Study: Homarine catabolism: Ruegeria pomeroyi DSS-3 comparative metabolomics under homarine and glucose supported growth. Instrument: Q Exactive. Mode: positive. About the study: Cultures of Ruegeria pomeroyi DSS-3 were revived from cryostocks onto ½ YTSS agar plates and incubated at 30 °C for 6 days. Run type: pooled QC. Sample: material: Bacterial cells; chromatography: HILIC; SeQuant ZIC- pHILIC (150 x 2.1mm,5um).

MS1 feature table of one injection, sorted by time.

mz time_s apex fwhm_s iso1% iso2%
234.9176 1364 2.7e4 91 - -
140.0818 1367 5.3e4 249 - -
124.0871 1367 3.1e4 131 - -
180.8944 1369 1.3e4 44 - -
119.0838 1369 1.3e4 42 - -
240.9182 1372 1.6e4 36 - -
184.9200 1373 1.5e4 134 - -
242.9073 1374 1.5e4 53 - -
120.0558 1374 1.3e4 19 - -
239.9225 1376 2.0e4 37 - -
84.9118 1377 1.5e4 32 - -
177.9764 1380 1.3e4 45 - -
300.9234 1381 1.3e4 8 - -
218.9487 1381 1.9e4 43 - -
250.0508 1382 1.5e4 29 - -
297.9600 1383 5.1e4 111 - -
125.0380 1384 4.8e4 37 - -
165.0672 1384 3.3e4 32 - -
221.0169 1385 4.1e4 78 - -
370.9819 1385 3.0e4 128 - -
112.9315 1385 1.4e4 53 - -
536.8628 1386 1.5e4 55 - -
165.0709 1387 1.3e4 42 - -
260.8802 1388 1.3e4 12 - -
219.9828 1389 2.6e4 51 - -
112.0397 1389 1.5e4 9 - -
475.8848 1389 1.4e4 30 - -
255.9416 1389 1.4e4 48 - -
156.1020 1389 1.3e4 16 - -
303.9028 1390 2.0e4 87 - -
219.9295 1390 1.9e4 40 - -
315.9203 1390 1.9e4 133 - -
226.9363 1390 1.7e4 19 - -
333.0555 1390 1.5e4 31 - -
156.9907 1390 1.3e4 27 - -
163.0329 1391 2.1e4 85 - -
284.8670 1391 2.0e4 51 - -
343.8954 1391 1.8e4 24 - -
238.8980 1391 1.8e4 44 - -
215.9735 1391 1.8e4 75 - -
260.9975 1391 1.5e4 48 - -
60.0673 1392 2.7e4 11 - -
153.9578 1392 1.8e4 48 - -
198.9056 1393 1.4e4 47 - -
165.0674 1394 3.6e4 37 - -
239.9321 1395 3.0e4 69 - -
190.9239 1395 1.4e4 30 - -
61.0678 1395 1.3e4 22 - -
116.0022 1396 1.1e5 26 - -
260.0106 1396 1.4e4 10 - -
340.9149 1397 2.6e4 53 - -
144.0655 1397 1.3e4 20 - -
136.9498 1398 7.8e4 84 - -
274.9940 1398 3.3e4 84 - -
375.9373 1399 5.3e4 122 - -
280.9835 1399 2.4e4 61 - -
86.0606 1400 8.7e4 218 - -
277.9576 1400 1.8e4 58 - -
186.9119 1400 1.3e4 50 - -
115.0756 1400 1.3e4 57 - -
92.0373 1402 5.1e4 8 - -
239.9641 1403 1.4e4 41 - -
60.0673 1404 2.7e4 8 - -
240.9182 1405 1.4e4 13 - -
390.8773 1405 1.3e4 22 - -
218.9841 1406 4.6e4 72 - -
92.0374 1406 3.9e4 19 - -
128.1071 1406 1.7e4 34 - -
127.0503 1406 1.6e4 56 - -
335.9447 1406 1.5e4 69 - -
122.0715 1407 7.2e4 66 - -
182.9399 1407 1.7e4 23 - -
149.1172 1407 1.5e4 22 - -
179.9904 1407 1.4e4 34 - -
158.1176 1408 2.0e4 33 - -
156.1019 1408 1.4e4 13 - -
293.0045 1409 1.6e4 69 - -
378.9006 1410 4.5e4 100 - -
124.0413 1410 4.0e4 10 - -
412.8881 1410 1.7e4 57 - -
393.9478 1411 1.6e4 71 - -
203.0067 1411 1.4e4 44 - -
183.9393 1412 2.1e4 35 - -
185.9405 1412 2.1e4 20 - -
148.0968 1412 1.5e4 15 - -
145.0189 1412 1.4e4 41 - -
125.0963 1412 1.4e4 6 - -
256.9759 1413 1.6e4 63 - -
110.0716 1414 7.2e4 151 - -
199.9495 1414 2.6e4 34 - -
413.8843 1414 1.8e4 70 - -
122.0603 1414 1.5e4 27 - -
127.0754 1415 2.0e4 35 - -
259.9162 1415 1.9e4 29 - -
200.0341 1415 1.8e4 29 - -
181.9388 1416 5.3e4 30 - -
251.9782 1416 2.1e4 91 - -
173.0169 1416 1.5e4 34 - -
84.9118 1416 1.5e4 29 - -
373.9452 1417 3.1e4 71 - -
530.8456 1417 1.7e4 24 - -
143.9968 1417 1.5e4 30 - -
228.2321 1417 1.3e4 15 - -
175.0969 1418 1.9e4 29 - -
274.8937 1418 1.8e4 69 - -
536.8625 1418 1.7e4 10 - -
153.9577 1418 1.5e4 36 - -
199.9800 1418 1.4e4 19 - -
346.9820 1419 4.6e4 88 - -
220.9254 1419 3.0e4 72 - -
125.0963 1419 1.8e4 13 - -
199.1805 1419 1.7e4 64 - -
70.0407 1419 1.6e4 13 - -
61.0511 1419 1.5e4 17 - -
114.9681 1419 1.5e4 23 - -
536.1653 1419 1.4e4 8 - -
379.9003 1419 1.3e4 4 - -
128.0819 1420 4.6e4 19 - -
166.0462 1420 2.1e4 75 - -
97.0513 1420 1.9e4 33 - -
144.0655 1420 1.4e4 13 - -
213.0773 1420 1.7e4 20 - -
113.0600 1420 1.7e4 22 - -
163.0293 1420 1.6e4 62 - -
124.0414 1422 4.2e4 23 - -
614.8275 1422 1.5e4 43 - -
88.0399 1422 1.5e4 12 - -
193.1336 1422 1.4e4 14 - -
125.0380 1422 5.3e4 44 - -
250.9942 1422 2.3e4 90 - -
151.1118 1422 1.7e4 27 - -
141.0474 1422 1.6e4 44 - -
139.0978 1423 4.1e4 13 - -
277.0979 1423 2.4e4 33 - -
335.9448 1423 1.9e4 12 - -
145.0971 1423 1.8e4 13 - -
95.0244 1423 1.5e4 9 - -
60.0673 1424 2.3e4 10 - -
487.8901 1424 2.3e4 49 - -
183.1015 1424 1.7e4 42 - -
181.1222 1424 1.6e4 16 - -
114.0746 1424 1.5e4 26 - -
157.0609 1424 1.3e4 10 - -
275.9278 1425 2.2e4 65 - -
88.0592 1425 1.8e4 13 - -
230.0647 1425 1.6e4 37 - -
108.0447 1425 1.5e4 22 - -
159.0766 1425 1.5e4 6 - -
239.9642 1425 1.4e4 14 - -
321.9132 1425 1.4e4 12 - -
123.1170 1426 2.0e4 50 - -
144.0430 1426 1.7e4 78 - -
157.1224 1426 1.4e4 12 - -
335.9067 1426 1.3e4 8 - -
142.0517 1427 1.8e4 61 - -
143.9968 1427 1.8e4 7 - -
334.0895 1427 1.7e4 38 - -
86.0970 1427 1.7e4 43 - -
120.0658 1427 1.5e4 8 - -
154.0863 1427 1.4e4 27 - -
99.0672 1427 1.4e4 11 - -
203.0066 1427 1.3e4 5 - -
61.0511 1428 2.0e4 5 - -
135.0666 1428 1.8e4 31 - -
142.0862 1428 1.7e4 17 - -
131.9744 1428 1.5e4 23 - -
240.1423 1429 1.9e4 45 - -
146.0812 1429 1.7e4 36 - -
149.0597 1430 1.4e4 22 - -
196.0168 1431 3.2e4 22 - -
379.8999 1431 1.4e4 10 - -
97.0653 1432 2.3e4 56 - -
124.0506 1432 2.2e4 26 - -
142.0038 1432 2.1e4 25 - -
179.0352 1433 4.7e4 28 - -
112.0397 1433 1.5e4 9 - -
121.9664 1433 1.5e4 20 - -
105.0451 1433 1.5e4 6 - -
199.0535 1433 1.4e4 6 - -
123.0918 1433 1.3e4 32 - -
129.0911 1434 1.9e4 8 - -
200.0341 1434 1.9e4 17 - -
123.0667 1434 1.7e4 35 - -
156.9906 1434 1.4e4 10 - -
300.9232 1435 1.8e4 49 - -
255.9417 1435 1.8e4 13 - -
144.0656 1435 1.6e4 8 - -
164.1363 1435 1.6e4 16 - -
238.8980 1435 1.5e4 12 - -
60.0672 1437 2.4e4 6 - -
139.0753 1437 2.0e4 24 - -
109.0652 1437 1.9e4 29 - -
126.0551 1437 1.4e4 20 - -
252.8707 1438 1.9e4 16 - -
228.1959 1438 1.6e4 18 - -
86.0844 1438 9.2e4 17 - -
438.8411 1438 2.2e4 81 - -
174.0873 1438 1.7e4 14 - -
154.0444 1438 1.7e4 10 - -
185.9406 1438 1.5e4 9 - -
614.8276 1438 1.5e4 15 - -
126.0767 1438 1.5e4 8 - -
96.0813 1438 1.4e4 8 - -
263.9105 1439 2.1e4 31 - -
108.0579 1439 1.7e4 81 - -
88.0399 1439 1.5e4 5 - -
196.9669 1439 1.5e4 17 - -
94.0456 1440 3.1e4 42 - -
61.0513 1440 2.2e4 10 - -
352.9211 1440 2.0e4 50 - -
313.9829 1440 1.9e4 13 - -
104.9082 1440 1.8e4 57 - -
195.0877 1440 1.5e4 14 - -
412.8883 1440 1.5e4 12 - -
155.0563 1441 2.0e4 17 - -
284.8669 1441 1.8e4 19 - -
203.0068 1441 1.7e4 9 - -
276.1957 1441 1.3e4 7 - -
139.1117 1442 1.8e4 5 - -
487.8903 1442 1.8e4 15 - -
123.0748 1442 1.7e4 11 - -
98.9846 1442 1.6e4 7 - -
198.9055 1442 1.4e4 29 - -
134.0714 1442 1.4e4 31 - -
177.9576 1442 1.3e4 8 - -
142.1227 1442 1.3e4 9 - -
128.0819 1443 9.3e4 23 - -
158.0812 1443 2.1e4 49 - -
139.0502 1443 1.8e4 40 - -
239.0274 1443 1.8e4 51 - -
71.0498 1443 1.4e4 7 - -
81.0705 1443 1.4e4 10 - -
218.9366 1443 1.3e4 12 - -
195.9686 1444 1.4e4 7 - -
198.1489 1445 2.1e4 18 - -
183.0877 1445 1.7e4 22 - -
181.0334 1446 2.2e4 35 - -
176.9615 1446 2.0e4 56 - -
88.0956 1446 1.7e4 11 - -
98.0798 1446 1.7e4 7 - -
61.0512 1446 1.6e4 9 - -
137.0822 1447 1.1e5 25 - -
111.0807 1447 2.7e4 14 - -
136.9708 1447 2.5e4 22 - -
127.0753 1447 1.9e4 11 - -
163.0329 1447 1.7e4 9 - -
256.1657 1447 1.6e4 23 - -
463.1472 1447 1.6e4 30 - -
95.0401 1447 1.5e4 17 - -
188.1281 1448 2.5e4 29 - -
112.0396 1448 2.1e4 11 - -
183.1015 1448 2.0e4 27 - -
261.9461 1448 1.9e4 33 - -
186.9609 1448 1.7e4 10 - -
280.9836 1448 1.6e4 10 - -
175.0970 1448 1.5e4 5 - -
77.0394 1449 3.8e4 42 - -
105.0451 1449 1.4e4 8 - -
216.0114 1450 2.3e4 12 - -
256.9759 1450 1.9e4 15 - -
151.1117 1450 1.5e4 13 - -
169.0720 1450 1.4e4 11 - -
111.0444 1451 2.4e4 9 - -
173.9924 1451 2.0e4 13 - -
230.0846 1451 2.0e4 38 - -
128.1072 1451 1.9e4 23 - -
195.9685 1451 1.5e4 6 - -
141.0475 1451 1.4e4 8 - -
277.9578 1452 1.3e4 12 - -
100.0874 1453 9.4e4 19 - -
120.0558 1453 2.5e4 44 - -
137.0711 1453 2.3e4 18 - -
89.0796 1453 2.2e4 33 - -
146.0812 1453 2.0e4 21 - -
150.1278 1453 1.8e4 25 - -
172.1081 1453 1.3e4 13 - -
112.0954 1454 2.2e4 7 - -
219.9708 1454 1.9e4 45 - -
294.9726 1454 1.7e4 11 - -
89.0602 1454 1.7e4 19 - -
186.1490 1455 1.6e4 8 - -
124.0412 1455 4.3e4 15 - -
113.0349 1455 2.2e4 12 - -
148.9435 1455 1.9e4 45 - -
159.0765 1456 2.6e4 22 - -
343.8953 1456 2.4e4 23 - -
185.1535 1456 1.5e4 9 - -
239.9323 1457 2.4e4 5 - -
75.0578 1457 2.3e4 12 - -
132.1020 1457 2.0e4 22 - -
195.0876 1457 1.8e4 12 - -
274.8937 1457 1.7e4 16 - -
144.0656 1457 1.7e4 21 - -
111.0807 1458 2.8e4 17 - -
240.1424 1458 2.4e4 14 - -
144.0431 1458 2.0e4 8 - -
107.0859 1458 2.0e4 48 - -
92.0711 1458 1.9e4 10 - -
150.0914 1458 1.6e4 13 - -
144.0768 1459 1.0e5 31 - -
61.0511 1459 2.8e4 15 - -
129.1217 1459 2.3e4 12 - -
180.1242 1459 2.2e4 8 - -
102.0223 1459 2.2e4 5 - -
419.9150 1459 2.1e4 54 - -
102.1282 1459 1.9e4 16 - -
123.0667 1459 1.6e4 8 - -
73.0655 1459 1.6e4 16 - -
169.0721 1459 1.3e4 10 - -
144.1383 1460 2.6e4 13 - -
155.9942 1460 2.4e4 54 - -
255.9418 1460 2.3e4 13 - -
157.0860 1460 2.0e4 34 - -
172.0968 1460 2.0e4 14 - -
87.0639 1460 1.8e4 8 - -
199.0534 1460 1.8e4 20 - -
149.0598 1460 1.5e4 14 - -
153.0659 1461 2.3e4 13 - -
196.9670 1461 2.2e4 12 - -
154.9479 1461 2.1e4 15 - -
120.9725 1462 5.3e4 114 - -
127.0755 1462 2.5e4 17 - -
154.0863 1462 1.7e4 13 - -
239.0274 1462 1.5e4 9 - -
315.9707 1463 3.6e4 17 - -
120.0559 1463 2.8e4 18 - -
300.9655 1463 2.5e4 45 - -
261.9461 1463 2.5e4 15 - -
86.0735 1463 2.2e4 15 - -
182.0924 1463 2.1e4 33 - -
250.0506 1463 1.9e4 9 - -
300.9231 1463 1.9e4 8 - -
199.9495 1463 1.8e4 21 - -
112.0621 1464 8.2e4 12 - -
108.0448 1464 2.6e4 30 - -
114.9682 1464 2.4e4 23 - -
159.0225 1464 2.3e4 6 - -
263.9107 1464 2.3e4 5 - -
116.0709 1465 8.8e4 70 - -
139.0754 1465 2.3e4 21 - -
93.0704 1465 1.9e4 11 - -
200.0341 1465 1.8e4 15 - -
111.0668 1466 5.0e4 17 - -
77.0394 1466 4.6e4 28 - -
198.1488 1466 2.3e4 12 - -
97.0513 1466 2.2e4 6 - -
141.0475 1466 2.2e4 9 - -
148.0969 1466 1.8e4 9 - -
86.0970 1466 1.6e4 26 - -
230.0846 1467 3.4e4 21 - -
91.0422 1467 2.7e4 54 - -
123.0807 1467 1.7e4 16 - -
125.9864 1468 3.8e4 65 - -
277.0980 1468 3.0e4 9 - -
159.0078 1468 2.9e4 43 - -
97.0653 1468 2.6e4 16 - -
172.0968 1468 2.1e4 6 - -
161.0922 1468 2.0e4 14 - -
123.8490 1468 1.8e4 25 - -
344.9552 1469 3.3e4 18 - -
157.1223 1469 1.9e4 13 - -
61.0512 1470 2.7e4 9 - -
215.9735 1470 2.7e4 26 - -
244.1908 1470 2.6e4 36 - -
123.0919 1470 2.5e4 30 - -
151.0715 1470 2.1e4 11 - -
171.1240 1470 1.8e4 9 - -
181.1222 1470 1.6e4 13 - -
251.9783 1470 3.0e4 33 - -
123.0748 1470 2.9e4 15 - -
213.0774 1470 2.7e4 39 - -
340.9153 1470 2.5e4 12 - -
273.1268 1470 2.4e4 15 - -
197.1035 1470 2.3e4 16 - -
128.1072 1470 2.3e4 12 - -
131.9744 1470 2.0e4 26 - -
129.0911 1470 2.0e4 12 - -
121.0762 1470 2.0e4 15 - -
114.0301 1470 1.7e4 9 - -
375.9250 1470 1.7e4 14 - -
140.1183 1472 2.3e4 41 - -
102.0684 1472 2.2e4 19 - -
126.0549 1472 1.9e4 11 - -
255.9419 1472 1.8e4 9 - -
115.0505 1472 9.3e4 58 - -
92.0348 1472 7.7e4 40 - -
172.1081 1472 3.5e4 27 - -
183.0877 1472 2.9e4 34 - -
129.1217 1472 2.8e4 5 - -
171.0765 1472 2.6e4 41 - -
178.1086 1472 2.5e4 43 - -
96.0813 1472 2.4e4 26 - -
195.0878 1472 2.2e4 14 - -
196.0169 1472 2.2e4 14 - -
215.0277 1472 2.0e4 9 - -
142.0863 1472 1.8e4 12 - -
124.0760 1472 1.8e4 14 - -
82.0270 1473 3.3e4 46 - -
111.0809 1473 3.0e4 18 - -
70.0407 1473 2.6e4 36 - -
